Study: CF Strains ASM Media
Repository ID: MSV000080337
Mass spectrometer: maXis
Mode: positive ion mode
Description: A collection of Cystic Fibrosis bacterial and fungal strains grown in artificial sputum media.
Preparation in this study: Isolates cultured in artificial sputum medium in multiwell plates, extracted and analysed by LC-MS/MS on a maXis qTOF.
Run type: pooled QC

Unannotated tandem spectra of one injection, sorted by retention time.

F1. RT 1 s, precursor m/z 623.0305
168.000; 7
243.933; 7
287.954; 8
289.943; 8
290.927; 9
292.919; 11
331.951; 10
333.954; 8
351.959; 7
354.946; 9
371.969; 8
391.974; 7
393.973; 11
413.978; 9
415.970; 15
455.983; 19
475.992; 19
477.001; 8
477.991; 32
478.983; 10
519.997; 9
540.006; 100
541.008; 11
558.013; 33
559.025; 10
560.011; 7
610.863; 7
623.032; 89

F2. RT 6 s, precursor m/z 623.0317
123.997; 9
210.971; 8
267.936; 7
269.945; 7
287.946; 18
329.958; 9
331.953; 11
332.942; 7
334.937; 14
351.955; 16
352.950; 9
353.959; 10
354.942; 8
373.965; 14
393.968; 22
395.977; 9
413.977; 14
415.969; 24
455.989; 20
457.991; 11
475.995; 28
477.004; 9
477.988; 34
540.005; 99
541.009; 19
558.014; 30
560.010; 10
623.031; 100

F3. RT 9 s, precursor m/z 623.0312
101.991; 7
109.066; 6
124.000; 6
125.992; 9
204.971; 6
247.926; 7
289.939; 13
295.970; 6
333.946; 9
351.958; 14
353.953; 6
373.967; 6
393.973; 22
413.979; 22
415.971; 11
435.972; 7
455.984; 26
457.986; 6
475.990; 28
477.989; 32
478.983; 10
538.008; 6
540.006; 100
541.014; 17
558.014; 43
560.008; 6
602.025; 9
623.029; 83

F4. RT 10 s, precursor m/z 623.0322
125.994; 7
247.933; 6
248.976; 6
254.918; 8
269.938; 7
290.932; 6
310.996; 8
331.957; 17
351.964; 7
352.951; 7
371.955; 7
373.960; 7
393.971; 25
411.993; 7
413.972; 8
415.975; 6
455.988; 15
457.979; 9
475.990; 17
477.992; 40
478.994; 11
494.008; 6
519.989; 11
540.006; 66
540.067; 7
541.005; 16
558.015; 28
623.031; 100

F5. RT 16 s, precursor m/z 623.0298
243.945; 7
259.181; 8
269.941; 7
290.923; 7
292.918; 6
309.951; 7
330.992; 11
331.950; 10
351.959; 10
352.978; 7
354.938; 15
371.971; 8
373.956; 9
393.967; 16
413.973; 23
415.972; 14
455.980; 24
456.041; 8
457.978; 9
475.991; 11
476.085; 7
477.990; 27
540.008; 61
541.011; 13
558.013; 25
560.032; 7
621.075; 7
623.031; 100

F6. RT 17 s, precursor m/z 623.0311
204.968; 9
236.010; 6
245.932; 8
248.979; 6
262.137; 5
274.932; 9
287.948; 8
292.919; 7
309.953; 8
351.961; 14
354.965; 5
393.968; 34
395.969; 8
413.978; 12
414.960; 6
415.978; 6
455.988; 23
456.994; 7
457.978; 13
466.423; 6
470.847; 6
475.997; 25
477.987; 27
540.005; 83
541.004; 18
542.019; 6
558.019; 19
623.031; 100

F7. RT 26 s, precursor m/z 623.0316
204.969; 7
265.951; 8
267.944; 7
289.945; 10
290.930; 8
292.923; 7
304.927; 6
329.962; 11
331.947; 12
351.960; 9
353.960; 12
373.969; 9
393.969; 36
395.964; 9
413.973; 10
415.970; 9
416.958; 7
451.143; 8
455.984; 12
475.997; 29
477.989; 25
519.995; 8
540.005; 78
541.010; 26
557.344; 8
558.017; 20
558.941; 7
623.032; 100

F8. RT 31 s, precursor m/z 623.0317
147.888; 7
242.306; 8
245.935; 11
274.932; 11
289.944; 15
291.935; 9
329.956; 8
331.956; 21
351.959; 17
353.956; 9
371.967; 12
393.971; 26
395.967; 9
411.973; 10
413.977; 23
415.970; 20
435.978; 9
455.986; 30
457.979; 21
475.998; 18
477.990; 46
478.991; 16
540.006; 100
541.004; 19
558.015; 45
559.022; 18
602.021; 8
623.030; 90

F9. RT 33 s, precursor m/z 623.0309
125.990; 15
208.965; 9
246.921; 12
247.934; 12
269.997; 9
285.948; 10
290.924; 10
291.938; 10
308.939; 10
329.958; 8
331.957; 13
351.959; 12
353.955; 16
354.943; 8
393.968; 33
395.972; 9
411.983; 8
413.983; 14
414.968; 11
415.971; 19
416.945; 9
455.985; 17
475.996; 20
477.990; 40
540.007; 100
541.003; 13
558.018; 32
623.033; 90

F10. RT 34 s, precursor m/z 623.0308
100.009; 9
105.988; 13
289.947; 9
291.937; 10
331.956; 28
332.952; 12
333.956; 9
350.951; 9
351.954; 15
352.940; 8
353.958; 9
393.974; 14
394.952; 11
413.978; 15
415.972; 21
455.988; 22
457.990; 18
475.992; 20
477.994; 36
478.992; 9
494.043; 10
540.006; 100
541.007; 11
558.017; 37
602.026; 9
621.355; 8
621.434; 8
623.029; 94

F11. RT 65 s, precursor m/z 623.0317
123.010; 6
168.004; 6
185.012; 6
245.940; 9
267.941; 13
269.933; 11
270.062; 7
287.943; 6
289.946; 7
331.956; 8
346.937; 6
351.966; 6
352.945; 8
393.969; 27
395.975; 10
411.983; 10
415.972; 10
455.989; 14
456.985; 9
457.987; 9
475.995; 18
477.990; 29
478.983; 7
540.005; 87
541.006; 8
558.018; 26
620.715; 9
623.033; 100

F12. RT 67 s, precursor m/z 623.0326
146.002; 8
285.952; 11
289.947; 10
290.924; 9
312.015; 7
312.999; 9
328.974; 7
331.958; 12
333.953; 12
351.958; 9
353.953; 11
373.961; 17
391.974; 10
393.970; 12
395.964; 16
411.983; 7
413.976; 10
415.970; 12
455.986; 19
457.984; 12
475.993; 28
477.988; 42
520.003; 8
540.006; 100
541.007; 13
558.013; 28
559.024; 10
623.031; 74

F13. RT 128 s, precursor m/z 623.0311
125.989; 22
126.010; 10
127.057; 9
203.992; 9
210.957; 10
247.981; 11
289.943; 16
290.003; 14
291.937; 12
331.946; 14
333.940; 12
351.958; 13
353.956; 20
393.968; 24
413.978; 17
415.786; 10
415.971; 30
416.957; 10
455.993; 20
457.982; 20
475.996; 25
477.989; 31
478.995; 11
540.007; 93
541.020; 21
558.016; 52
559.023; 11
623.030; 100

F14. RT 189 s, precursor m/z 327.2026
109.103; 9
133.919; 9
154.070; 16
182.060; 30
182.965; 9
183.066; 9
194.050; 9
194.073; 20
210.056; 40
210.091; 32
210.152; 12
210.948; 12
211.057; 19
211.090; 10
212.105; 31
213.111; 13
227.001; 9
238.086; 100
239.092; 28
240.089; 13
254.080; 18
256.093; 19
282.074; 60
283.085; 24
284.121; 10
300.090; 11
310.106; 24
311.123; 12

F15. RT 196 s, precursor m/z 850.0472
128.992; 14
164.934; 13
225.040; 9
247.010; 15
278.145; 10
279.084; 9
299.770; 10
301.070; 31
323.059; 11
413.002; 10
430.993; 13
451.912; 9
506.882; 12
558.739; 9
563.046; 9
572.886; 10
593.372; 9
595.141; 8
633.823; 8
665.077; 10
724.176; 10
734.903; 10
742.142; 9
764.912; 14
808.001; 100
808.644; 15
809.016; 11
850.041; 8

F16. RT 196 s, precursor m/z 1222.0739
279.087; 7
300.911; 6
301.071; 100
302.072; 17
303.069; 10
319.091; 4
524.395; 5
579.179; 9
655.245; 5
709.032; 4
740.989; 5
950.827; 5
1110.413; 8
1110.824; 6
1222.072; 4

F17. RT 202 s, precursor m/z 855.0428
76.006; 10
97.030; 8
156.016; 8
199.957; 8
271.032; 18
272.019; 8
293.013; 33
294.006; 14
301.677; 8
308.985; 20
309.986; 8
310.979; 9
311.976; 7
314.996; 100
315.998; 15
316.303; 9
316.998; 11
333.010; 9
399.099; 8
585.011; 8
602.906; 9
607.001; 10
608.900; 8
619.003; 12
621.983; 9
624.917; 7
674.910; 8
808.000; 7

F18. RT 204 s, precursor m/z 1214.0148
292.923; 6
293.015; 100
294.016; 41
295.010; 18
296.013; 10
297.023; 7
298.004; 14
308.988; 12
311.018; 9
551.390; 12
565.029; 9
604.801; 5
609.999; 6
660.930; 9
673.423; 7
694.974; 7
729.948; 8
943.991; 7
944.053; 7
944.982; 9
946.005; 7
972.823; 7
992.251; 7
998.849; 7
1029.264; 10
1051.248; 7
1055.803; 12

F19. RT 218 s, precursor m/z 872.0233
168.053; 11
208.085; 10
229.108; 13
307.005; 100
307.362; 10
308.005; 22
308.996; 31
325.019; 10
328.982; 9
329.980; 12
371.172; 11
407.266; 12
415.016; 12
453.994; 11
504.910; 9
530.728; 10
584.862; 13
591.026; 10
602.969; 9
622.042; 9
627.000; 10
630.205; 9
630.454; 15
630.958; 10
642.883; 14
770.806; 10
826.954; 9
830.015; 9

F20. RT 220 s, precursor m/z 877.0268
307.003; 100
308.003; 17
309.000; 36
310.000; 6

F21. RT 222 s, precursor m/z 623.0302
127.004; 9
289.942; 26
333.947; 13
351.956; 10
352.950; 12
371.968; 9
373.971; 13
380.839; 9
383.093; 15
393.972; 19
394.954; 12
395.966; 10
413.975; 11
415.974; 18
455.987; 19
457.978; 15
475.992; 25
476.056; 9
477.989; 34
496.000; 13
540.004; 100
541.008; 12
558.021; 42
559.200; 10
602.022; 10
610.501; 9
620.622; 11
623.031; 82

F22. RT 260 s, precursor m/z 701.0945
333.061; 63
334.063; 8
355.044; 100
356.047; 19
357.039; 10
358.041; 5

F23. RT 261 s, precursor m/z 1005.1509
284.275; 4
303.215; 6
313.071; 6
331.799; 5
333.061; 68
334.068; 6
335.057; 9
355.046; 17
355.783; 5
367.029; 5
403.012; 5
422.023; 5
427.028; 6
659.103; 100
660.103; 10
661.087; 8
661.126; 11
662.095; 5
681.091; 12
688.080; 5
695.082; 7
696.076; 5
698.039; 5
698.086; 5
699.047; 8
743.161; 7
825.012; 5
928.059; 5

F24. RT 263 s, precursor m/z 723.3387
66.932; 16
76.977; 10
127.053; 9
171.011; 13
307.003; 10
311.081; 11
329.154; 10
331.734; 8
333.063; 100
334.064; 10
335.063; 16
355.044; 8
413.253; 9
416.906; 9
423.008; 8
441.309; 10
464.965; 9
468.659; 12
482.959; 8
483.986; 8
487.118; 9
506.927; 12
508.975; 10
536.887; 8
556.453; 8
628.983; 9
632.907; 9
671.155; 8

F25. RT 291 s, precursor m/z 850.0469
148.062; 15
183.105; 16
206.043; 13
208.131; 19
209.099; 12
228.978; 12
233.082; 11
297.150; 14
321.916; 13
357.141; 12
360.998; 17
420.840; 12
442.964; 15
466.802; 12
468.848; 21
487.991; 13
534.806; 14
537.080; 13
554.742; 16
647.038; 14
693.963; 11
702.984; 11
743.301; 14
754.655; 13
807.997; 100
809.006; 22
813.626; 10
850.039; 11

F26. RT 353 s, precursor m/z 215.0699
84.998; 27
129.068; 25
131.002; 36
131.957; 28
156.083; 39
168.896; 37
175.209; 22
184.067; 28
184.112; 82
185.055; 32
185.116; 29
196.105; 25
212.110; 100
213.111; 26

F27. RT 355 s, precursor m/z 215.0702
82.048; 13
84.998; 18
113.967; 14
113.984; 19
140.977; 15
141.070; 21
160.172; 9
162.090; 11
166.062; 8
167.090; 11
184.112; 100
184.142; 18
185.109; 13
186.117; 11
188.107; 13
190.045; 18
195.101; 15
212.106; 56
213.118; 13

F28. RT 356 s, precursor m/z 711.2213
96.903; 5
127.958; 4
215.211; 4
268.094; 4
333.115; 4
334.108; 4
335.955; 5
336.119; 47
337.123; 24
337.186; 6
338.127; 10
338.989; 4
343.112; 4
344.361; 5
379.099; 5
388.075; 9
398.092; 100
399.098; 27
399.147; 6
399.358; 5
400.096; 7
406.035; 4
416.102; 86
416.447; 5
417.107; 18
418.110; 10
439.118; 9
711.216; 7

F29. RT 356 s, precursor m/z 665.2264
336.120; 19
337.126; 5
352.095; 100
352.160; 6
353.098; 11
354.092; 13
355.094; 5
458.128; 5

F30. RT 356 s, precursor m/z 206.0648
84.998; 41
103.009; 38
124.090; 43
131.004; 24
131.084; 33
149.012; 46
150.060; 35
156.080; 29
168.081; 40
172.789; 52
184.112; 100
185.117; 31

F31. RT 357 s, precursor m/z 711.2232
187.105; 6
199.008; 6
268.095; 8
324.055; 7
325.708; 10
336.121; 61
337.123; 11
338.124; 9
370.058; 8
388.070; 9
397.259; 7
398.037; 6
398.091; 100
399.093; 25
399.167; 6
399.226; 6
400.091; 7
402.195; 6
405.394; 7
406.492; 7
415.693; 6
415.904; 7
416.100; 91
417.103; 44
418.102; 16
434.110; 6
499.604; 7
602.984; 7

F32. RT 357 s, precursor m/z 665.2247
100.952; 10
145.006; 10
151.035; 8
152.012; 9
238.140; 10
267.091; 13
268.096; 18
269.106; 13
275.707; 9
331.014; 9
336.120; 45
336.232; 11
337.119; 30
337.176; 14
351.260; 10
352.095; 100
353.039; 10
353.097; 28
354.092; 15
355.085; 9
410.711; 11
448.007; 21
450.004; 8
518.001; 10
596.150; 10
607.370; 10
622.280; 8
663.535; 9

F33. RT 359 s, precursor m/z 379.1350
143.088; 8
161.018; 7
188.934; 6
198.784; 6
202.109; 7
227.060; 5
233.100; 5
249.117; 6
250.089; 6
251.003; 6
267.052; 5
268.100; 6
277.091; 7
292.121; 5
305.080; 6
308.086; 7
314.075; 7
319.096; 11
324.067; 5
324.210; 6
328.100; 9
334.059; 8
336.118; 100
337.122; 18
342.124; 7
360.085; 8
370.089; 5
376.217; 5

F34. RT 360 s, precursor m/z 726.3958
151.006; 12
163.807; 10
188.959; 9
213.084; 10
229.033; 9
237.138; 9
269.099; 8
321.097; 9
332.829; 8
336.121; 100
336.168; 11
337.126; 20
343.132; 11
358.867; 13
397.393; 9
408.872; 7
431.018; 7
432.001; 10
446.020; 8
468.474; 8
541.031; 9
542.484; 7
549.008; 10
613.047; 9
616.058; 8
662.010; 8
683.073; 10
723.545; 7

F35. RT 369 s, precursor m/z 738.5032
115.033; 15
116.037; 18
122.103; 17
144.930; 14
153.156; 24
169.142; 16
258.177; 14
277.210; 20
287.158; 17
334.727; 24
345.018; 21
369.103; 20
376.769; 18
393.338; 13
406.824; 13
425.833; 20
453.028; 15
494.689; 20
513.004; 18
538.975; 16
558.494; 18
565.416; 16
596.116; 14
639.038; 16
644.011; 28
644.103; 17
697.035; 20
738.498; 100

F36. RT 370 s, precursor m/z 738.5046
162.054; 37
175.127; 35
178.030; 34
211.084; 31
227.108; 43
263.910; 26
307.083; 31
321.040; 31
324.332; 34
350.266; 41
359.082; 26
406.071; 25
456.330; 26
461.274; 33
484.109; 33
516.776; 31
527.043; 27
563.018; 24
572.115; 24
573.019; 31
580.945; 27
625.135; 41
643.994; 60
645.024; 35
681.121; 28
705.458; 31
719.284; 25
738.507; 100

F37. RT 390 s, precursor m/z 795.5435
97.034; 16
109.097; 12
160.039; 14
164.014; 8
169.093; 9
194.078; 11
246.863; 9
274.079; 15
291.214; 10
322.830; 9
352.185; 8
371.160; 9
411.251; 13
437.206; 9
475.244; 12
549.041; 11
569.095; 7
586.974; 11
614.051; 9
625.165; 11
637.080; 8
638.018; 10
699.016; 12
738.048; 10
751.017; 10
793.107; 8
793.527; 7
795.545; 100

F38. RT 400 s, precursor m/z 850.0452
115.037; 14
117.091; 27
151.011; 14
175.135; 18
176.138; 13
184.073; 42
206.909; 15
233.175; 17
281.040; 10
290.201; 10
300.152; 15
407.302; 12
480.115; 14
488.694; 17
503.152; 13
601.535; 11
661.253; 11
661.613; 10
662.602; 20
688.674; 13
693.006; 12
701.935; 10
751.442; 16
757.081; 11
807.999; 100
808.093; 13
848.466; 12
850.045; 19

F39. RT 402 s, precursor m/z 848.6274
91.125; 13
99.084; 13
100.085; 11
117.092; 28
118.093; 11
175.135; 13
176.132; 12
215.158; 12
233.176; 12
272.108; 10
279.223; 11
307.184; 10
336.895; 10
349.257; 12
382.940; 11
403.723; 11
413.253; 12
445.910; 12
519.323; 12
537.453; 10
589.510; 14
686.251; 11
804.760; 10
807.012; 10
808.004; 100
808.921; 10
809.015; 11
848.619; 13

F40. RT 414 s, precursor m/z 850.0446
117.093; 13
164.006; 18
172.909; 11
175.127; 11
184.078; 13
205.205; 13
217.178; 11
239.095; 13
285.238; 12
303.949; 12
329.223; 17
331.043; 15
384.194; 12
403.024; 10
534.002; 17
578.705; 14
625.418; 11
667.637; 11
671.608; 12
712.657; 13
746.855; 10
774.818; 14
784.971; 11
789.517; 11
807.997; 100
808.998; 19
811.490; 10
829.031; 11

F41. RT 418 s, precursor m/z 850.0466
80.950; 10
100.952; 9
117.088; 11
138.059; 10
142.943; 10
165.169; 11
175.138; 9
182.957; 12
184.072; 10
184.094; 13
211.211; 11
279.217; 10
296.979; 11
309.229; 9
359.677; 10
393.255; 10
406.299; 9
486.232; 10
563.509; 9
623.381; 10
661.615; 9
662.649; 9
776.872; 13
807.998; 100
809.003; 20
812.991; 13
825.954; 9
846.781; 10

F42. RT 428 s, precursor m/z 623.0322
125.998; 12
161.185; 13
186.964; 20
208.973; 13
217.122; 17
244.925; 11
252.906; 12
270.978; 11
329.957; 11
331.958; 16
333.950; 11
347.960; 11
353.974; 11
393.967; 47
413.977; 25
415.976; 16
416.007; 17
430.214; 12
455.992; 13
475.993; 18
477.994; 13
488.238; 13
539.922; 13
540.002; 100
540.998; 21
558.021; 22
613.993; 11
623.032; 82

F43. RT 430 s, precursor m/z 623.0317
125.991; 9
131.889; 9
145.999; 9
148.971; 9
198.179; 9
199.126; 9
216.081; 10
268.925; 9
289.939; 14
329.959; 10
331.955; 11
353.955; 16
393.971; 17
413.973; 12
414.260; 9
427.489; 10
439.418; 9
455.984; 33
475.993; 18
476.991; 11
477.991; 30
478.974; 9
519.341; 11
540.007; 81
540.088; 16
557.842; 11
558.022; 29
623.029; 100

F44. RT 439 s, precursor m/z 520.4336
95.010; 11
106.072; 12
120.145; 9
123.114; 12
140.886; 10
184.064; 8
215.179; 8
223.050; 9
242.287; 100
243.290; 31
244.869; 10
246.161; 8
253.112; 13
281.077; 8
289.047; 7
301.018; 7
301.144; 16
302.150; 13
316.087; 9
318.115; 7
329.241; 7
341.229; 10
364.816; 10
368.351; 8
395.126; 8
413.285; 8
448.424; 10
475.037; 10

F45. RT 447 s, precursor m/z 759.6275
86.097; 36
138.052; 13
139.051; 13
176.038; 16
184.073; 100
192.087; 16
201.128; 13
209.148; 14
224.936; 13
229.114; 13
231.080; 14
239.132; 16
269.249; 13
284.143; 17
298.175; 13
308.133; 14
330.320; 14
405.186; 12
435.204; 14
490.152; 15
543.289; 14
546.626; 13
548.323; 13
555.365; 13
587.238; 13
601.515; 15
648.636; 13
734.838; 14

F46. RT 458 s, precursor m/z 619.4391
119.082; 16
125.993; 47
159.089; 18
185.962; 18
193.212; 19
236.175; 20
245.940; 19
288.928; 18
289.941; 28
309.950; 21
313.945; 17
330.960; 16
331.007; 18
374.007; 22
393.971; 43
400.093; 17
413.979; 27
414.966; 19
417.031; 19
475.990; 19
477.983; 24
478.996; 20
521.023; 17
535.161; 18
540.008; 100
558.016; 19
599.465; 16
619.439; 35

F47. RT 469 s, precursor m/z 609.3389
110.073; 9
151.153; 7
155.011; 8
180.182; 8
184.075; 7
208.111; 10
219.151; 12
222.886; 7
236.887; 10
237.114; 10
263.920; 11
282.277; 7
282.986; 9
283.247; 7
311.253; 8
340.029; 7
341.317; 7
356.889; 7
356.927; 11
374.200; 7
380.238; 8
409.129; 8
410.384; 9
425.411; 8
430.250; 8
430.667; 11
461.278; 7
609.338; 100

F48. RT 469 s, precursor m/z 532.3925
97.069; 33
99.087; 42
120.986; 20
166.092; 38
198.044; 23
201.128; 27
233.173; 35
248.252; 27
250.792; 28
291.041; 25
299.151; 26
301.138; 36
306.773; 29
307.128; 25
314.185; 21
336.888; 24
348.174; 29
354.269; 24
360.153; 21
368.271; 23
369.344; 27
399.159; 23
413.261; 27
446.166; 32
488.211; 23
495.295; 26
530.316; 21
532.391; 100

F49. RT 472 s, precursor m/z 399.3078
125.000; 10
133.085; 16
161.006; 9
161.134; 12
175.193; 7
184.078; 11
201.128; 16
209.084; 11
225.288; 9
234.130; 15
241.076; 7
281.190; 13
283.274; 9
296.294; 10
301.314; 6
322.202; 5
324.089; 11
328.271; 9
396.344; 12
399.310; 100

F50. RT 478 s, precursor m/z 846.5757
86.100; 14
87.046; 14
105.071; 10
121.104; 10
175.122; 10
184.073; 100
184.100; 13
185.074; 12
204.079; 12
211.038; 12
318.307; 11
330.082; 11
350.259; 10
366.126; 13
415.247; 10
504.830; 15
540.559; 10
617.514; 12
648.075; 12
659.593; 12
660.616; 10
661.618; 12
662.618; 20
703.682; 12
704.674; 12
808.008; 28
808.125; 10
846.580; 18

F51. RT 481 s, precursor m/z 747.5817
86.095; 11
125.009; 12
135.113; 11
165.166; 11
183.138; 10
184.073; 100
185.074; 11
186.090; 10
267.296; 9
285.268; 10
326.135; 10
326.286; 16
339.290; 13
341.306; 11
413.228; 12
413.281; 10
485.014; 12
526.327; 11
534.632; 12
578.528; 13
603.526; 11
605.549; 27
606.559; 10
607.468; 12
607.546; 16
648.642; 11
707.646; 9
730.711; 11
